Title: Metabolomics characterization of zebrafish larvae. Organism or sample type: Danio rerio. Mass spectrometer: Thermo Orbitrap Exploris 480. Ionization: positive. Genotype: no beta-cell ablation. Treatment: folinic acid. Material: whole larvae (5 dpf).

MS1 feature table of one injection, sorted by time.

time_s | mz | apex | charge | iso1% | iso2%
156 | 583.255 | 7.2e5 | 1 | 43 | 7
156 | 137.071 | 5.7e5 | - | - | -
156 | 158.117 | 5.7e5 | - | - | -
156 | 732.553 | 5.4e5 | 1 | 41 | -
156 | 599.503 | 5.2e5 | - | - | -
156 | 888.560 | 4.8e5 | 1 | 53 | -
156 | 355.070 | 2.8e5 | - | - | -
156 | 266.106 | 2.6e5 | - | - | -
156 | 823.531 | 2.6e5 | 1 | 45 | -
156 | 748.585 | 2.5e5 | 1 | 52 | -
156 | 746.569 | 2.5e5 | 1 | 46 | -
156 | 265.253 | 2.1e5 | - | - | -
156 | 611.504 | 2.0e5 | 1 | 48 | -
156 | 81.620 | 1.7e5 | - | - | -
156 | 581.240 | 1.7e5 | 1 | 41 | -
156 | 470.358 | 1.6e5 | - | - | -
156 | 343.205 | 1.2e5 | - | - | -
156 | 718.577 | 1.2e5 | 1 | 43 | -
156 | 720.591 | 1.1e5 | - | - | -
156 | 212.201 | 1.1e5 | - | - | -
156 | 346.259 | 9.9e4 | - | - | -
156 | 337.329 | 9.9e4 | - | - | -
156 | 871.533 | 9.4e4 | - | - | -
156 | 408.114 | 8.8e4 | - | - | -
156 | 414.306 | 8.6e4 | - | - | -
157 | 566.336 | 4.7e5 | 1 | 33 | -
157 | 211.133 | 2.6e5 | - | - | -
157 | 330.137 | 9.5e4 | - | - | -
157 | 848.543 | 9.3e4 | 1 | 57 | 95
157 | 224.038 | 8.7e4 | - | - | -
157 | 141.091 | 8.0e4 | - | - | -
157 | 537.149 | 7.9e4 | - | - | -
158 | 859.531 | 3.6e5 | 1 | 45 | -
158 | 311.233 | 4.9e5 | 1 | 24 | -
158 | 811.529 | 4.8e5 | - | - | -
158 | 720.555 | 3.6e5 | 1 | 47 | -
158 | 706.541 | 2.9e5 | 1 | 47 | -
158 | 600.507 | 2.6e5 | - | - | -
158 | 315.228 | 2.3e5 | - | - | -
158 | 100.287 | 2.2e5 | - | - | -
158 | 554.237 | 1.8e5 | 1 | 42 | -
158 | 546.329 | 1.4e5 | - | - | -
158 | 243.207 | 1.2e5 | - | - | -
158 | 286.225 | 1.2e5 | - | - | -
158 | 788.518 | 1.1e5 | - | - | -
158 | 486.379 | 1.0e5 | - | - | -
158 | 271.119 | 9.8e4 | - | - | -
158 | 100.399 | 9.5e4 | - | - | -
158 | 609.271 | 8.2e4 | - | - | -
159 | 82.052 | 5.2e5 | - | - | -
159 | 387.079 | 4.6e5 | - | - | -
159 | 346.332 | 3.1e5 | 1 | 24 | -
159 | 270.206 | 2.4e5 | - | - | -
159 | 188.164 | 2.2e5 | - | - | -
159 | 169.076 | 1.1e5 | - | - | -
159 | 156.077 | 9.2e4 | - | - | -
159 | 273.135 | 8.7e4 | - | - | -
160 | 456.343 | 3.3e5 | 1 | 31 | -
160 | 175.148 | 2.6e5 | - | - | -
160 | 531.691 | 1.7e5 | 3 | 79 | -
160 | 295.212 | 1.5e5 | - | - | -
160 | 302.132 | 1.3e5 | - | - | -
160 | 300.116 | 1.2e5 | - | - | -
160 | 229.180 | 9.9e4 | - | - | -
160 | 212.068 | 8.9e4 | - | - | -
160 | 128.045 | 7.4e5 | - | - | -
160 | 211.169 | 3.8e5 | - | - | -
160 | 193.159 | 3.0e5 | - | - | -
160 | 561.376 | 2.5e5 | 3 | 69 | -
160 | 862.560 | 2.3e5 | 1 | 49 | -
160 | 223.118 | 1.8e5 | - | - | -
160 | 222.052 | 1.7e5 | - | - | -
160 | 356.265 | 1.6e5 | - | - | -
160 | 853.564 | 1.4e5 | - | - | -
160 | 832.544 | 1.3e5 | 2 | 97 | -
160 | 254.160 | 9.9e4 | - | - | -
160 | 348.319 | 9.4e4 | - | - | -
160 | 341.153 | 8.9e4 | - | - | -
160 | 144.138 | 8.6e4 | - | - | -
160 | 332.331 | 8.5e4 | - | - | -
160 | 789.021 | 8.3e4 | - | - | -
160 | 339.238 | 8.1e4 | - | - | -
161 | 198.185 | 5.3e5 | - | - | -
161 | 209.154 | 4.8e5 | 1 | 16 | -
161 | 575.717 | 3.9e5 | - | - | -
161 | 279.170 | 3.4e5 | - | - | -
161 | 240.144 | 2.7e5 | - | - | -
161 | 450.270 | 2.4e5 | - | - | -
161 | 767.565 | 2.4e5 | - | - | -
161 | 92.950 | 2.2e5 | - | - | -
161 | 191.143 | 2.2e5 | - | - | -
161 | 180.174 | 2.0e5 | - | - | -
161 | 163.148 | 1.7e5 | - | - | -
161 | 191.081 | 1.6e5 | - | - | -
161 | 352.090 | 1.5e5 | - | - | -
161 | 861.546 | 1.5e5 | - | - | -
161 | 195.123 | 1.4e5 | - | - | -
161 | 334.223 | 1.4e5 | - | - | -
161 | 391.342 | 1.3e5 | - | - | -
161 | 270.279 | 1.3e5 | - | - | -
